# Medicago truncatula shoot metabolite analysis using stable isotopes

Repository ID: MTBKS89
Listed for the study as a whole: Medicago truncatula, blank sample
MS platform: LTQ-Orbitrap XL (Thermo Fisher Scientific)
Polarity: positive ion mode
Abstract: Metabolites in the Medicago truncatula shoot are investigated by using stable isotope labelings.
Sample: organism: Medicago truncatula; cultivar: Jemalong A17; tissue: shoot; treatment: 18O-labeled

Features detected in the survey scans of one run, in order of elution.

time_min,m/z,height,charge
14.86,167.090,7.6e6,1
14.86,166.088,1.9e6,1
14.89,166.086,7.7e7,1
14.89,120.081,9.8e6,1
14.89,323.088,1.0e6,1
14.89,488.167,8.2e5,1
14.92,460.182,3.3e6,1
14.95,361.163,1.1e6,1
14.98,312.129,3.5e6,1
14.98,317.085,1.5e6,1
15.10,204.100,1.2e6,1
15.10,206.105,1.1e6,1
15.26,361.163,1.7e6,1
15.26,359.159,1.1e6,1
15.36,392.102,2.2e6,1
15.39,220.118,6.4e6,1
15.39,242.100,1.1e6,1
15.39,321.141,7.5e5,1
15.47,223.097,1.7e6,1
15.50,281.150,5.2e6,1
15.50,283.154,1.6e6,1
15.53,449.130,1.4e6,1
15.73,259.116,1.5e6,1
15.73,256.107,1.3e6,2
15.73,408.130,8.6e5,1
15.73,374.170,8.5e5,2
15.86,158.081,9.6e5,-
15.88,135.102,3.5e6,1
15.91,392.101,2.6e7,1
15.91,314.181,1.1e7,1
15.91,319.137,8.4e6,1
15.91,342.213,8.1e6,1
15.91,297.155,1.3e6,1
15.98,158.081,1.7e6,1
16.05,158.081,1.4e6,1
16.05,332.134,7.3e5,1
16.34,326.145,1.2e6,1
16.67,342.176,2.2e6,1
16.67,347.132,1.4e6,1
16.85,298.097,9.9e5,1
16.95,228.051,7.7e5,1
17.04,326.145,9.4e6,1
17.04,634.257,1.5e6,1
17.04,639.212,1.3e6,1
17.04,194.550,1.3e6,2
17.04,291.108,1.2e6,1
17.04,231.050,1.1e6,1
17.07,331.100,3.9e6,1
17.07,328.092,9.5e5,2
17.24,356.156,9.4e5,1
17.37,386.203,1.2e6,1
17.40,347.135,3.3e6,1
17.40,209.140,1.4e6,1
17.40,345.131,8.0e5,1
17.42,551.226,1.2e6,1
17.44,205.097,8.7e7,1
17.44,188.071,2.1e7,1
17.44,409.188,6.1e6,1
17.47,571.276,1.0e7,1
17.49,569.272,2.1e6,1
17.49,601.261,7.8e5,1
17.52,384.212,2.9e6,1
17.52,389.167,1.3e6,1
17.69,279.170,8.4e6,1
17.69,277.166,1.4e6,1
17.94,326.145,9.0e5,1
18.05,433.135,1.8e6,1
18.23,340.161,1.9e6,1
18.23,345.116,7.9e5,1
18.26,311.185,2.1e6,1
18.26,321.156,9.4e5,1
18.40,312.166,1.4e6,1
18.40,317.121,9.5e5,1
18.40,295.139,8.0e5,1
18.54,405.137,9.7e5,1
18.54,400.182,9.0e5,1
18.66,236.045,1.3e6,2
18.68,433.135,5.1e7,1
18.68,340.161,1.1e7,1
18.68,455.117,9.6e6,1
18.68,662.288,3.5e6,1
18.68,887.245,2.3e6,1
18.68,865.263,1.9e6,1
18.68,127.039,1.6e6,1
18.68,249.061,1.4e6,1
18.68,478.193,1.3e6,1
18.68,397.108,1.2e6,2
18.68,772.289,1.1e6,1
18.68,882.290,8.0e5,1
18.70,345.116,3.1e6,1
18.70,667.243,1.5e6,1
18.70,201.558,7.5e5,2
18.78,443.227,3.1e6,1
18.78,441.222,1.6e6,1
18.81,216.087,9.9e5,1
18.81,371.159,7.3e5,1
18.91,279.170,8.8e6,1
18.91,277.166,1.4e6,1
19.05,375.188,7.4e5,1
19.16,261.145,1.0e6,1
19.16,597.171,8.1e5,1
19.29,364.124,3.3e6,1
19.29,369.080,1.2e6,1
19.36,378.154,7.6e5,1
19.39,311.185,1.1e6,1
19.46,420.180,7.7e5,1
19.50,302.124,1.2e6,1
19.50,304.128,8.6e5,1
19.57,406.208,8.0e5,1
19.65,434.203,7.5e5,1
19.68,441.153,1.3e6,1
19.68,439.195,8.0e5,1
19.78,309.097,3.4e6,1
19.78,307.093,1.2e6,1
19.81,213.162,4.9e6,1
19.81,412.257,4.2e6,1
19.81,410.253,2.4e6,1
19.81,211.158,1.9e6,1
19.81,417.212,1.1e6,1
19.81,233.177,8.0e5,1
19.87,340.161,1.6e6,1
19.87,345.116,7.7e5,1
19.90,391.210,3.5e6,1
19.90,393.215,2.9e6,1
19.90,229.157,1.2e6,1
19.90,389.206,1.1e6,1
19.90,231.162,8.9e5,1
20.22,340.161,9.1e5,1
20.33,335.134,1.1e6,1
20.47,395.192,1.6e6,1
20.51,281.160,4.9e6,1
20.51,303.142,3.9e6,1
20.51,298.186,2.9e6,1
20.51,326.218,1.6e6,1
20.51,180.570,7.7e5,2
20.54,119.107,2.4e6,1
20.54,390.140,7.2e5,1
20.64,351.158,2.6e6,1
20.64,349.153,1.4e6,1
20.82,307.175,2.3e6,1
20.82,352.233,1.7e6,1
20.82,329.157,1.4e6,1
20.82,145.122,1.2e6,1
20.82,324.202,8.7e5,1
20.85,201.557,1.1e6,2
20.88,662.288,7.5e5,1
20.91,340.161,4.8e6,1
20.91,345.116,2.5e6,1
20.94,691.299,3.6e6,1
20.94,689.295,2.2e6,1
20.94,687.291,9.7e5,1
21.01,520.232,7.5e5,1
21.05,352.233,1.3e6,1
21.08,307.176,1.5e6,1
21.08,329.158,1.1e6,1
21.08,145.122,8.5e5,1
21.24,403.208,1.2e6,1
21.27,332.153,2.4e6,1
21.33,384.187,7.5e5,1
21.35,498.258,1.2e7,1
21.35,213.162,1.1e7,1
21.35,496.253,6.7e6,1
21.35,503.213,4.7e6,1
21.35,211.158,4.5e6,1
21.35,978.482,2.9e6,1
21.35,501.209,2.7e6,1
21.35,976.477,2.6e6,1
21.35,481.231,2.4e6,1
21.35,260.093,1.7e6,2
21.35,494.249,1.5e6,1
21.35,479.227,1.3e6,1
21.35,974.473,1.3e6,1
21.35,983.437,1.1e6,1
21.35,499.204,1.0e6,2
21.35,981.433,1.0e6,1
21.35,461.216,1.0e6,1
21.35,259.090,8.2e5,2
21.35,526.289,7.5e5,1
21.35,979.429,7.3e5,1
21.41,230.103,8.7e5,1
21.47,352.161,1.3e6,1
21.57,397.185,5.6e6,1
21.57,395.180,2.0e6,1
21.57,419.166,1.5e6,1
21.57,377.170,1.0e6,1
21.57,414.211,9.0e5,1
21.57,249.061,8.6e5,1
21.57,251.065,7.3e5,1
21.71,360.129,2.2e6,1
21.81,252.087,4.7e6,1
21.81,532.232,8.0e5,1
21.87,347.168,1.3e6,1
21.87,370.244,7.4e5,1
21.91,366.201,1.1e6,1
21.91,371.157,7.3e5,1
21.94,323.149,1.7e6,1
21.94,335.172,9.2e5,1
21.97,295.093,1.2e6,1
22.03,433.102,2.1e6,1
22.03,435.106,1.1e6,1
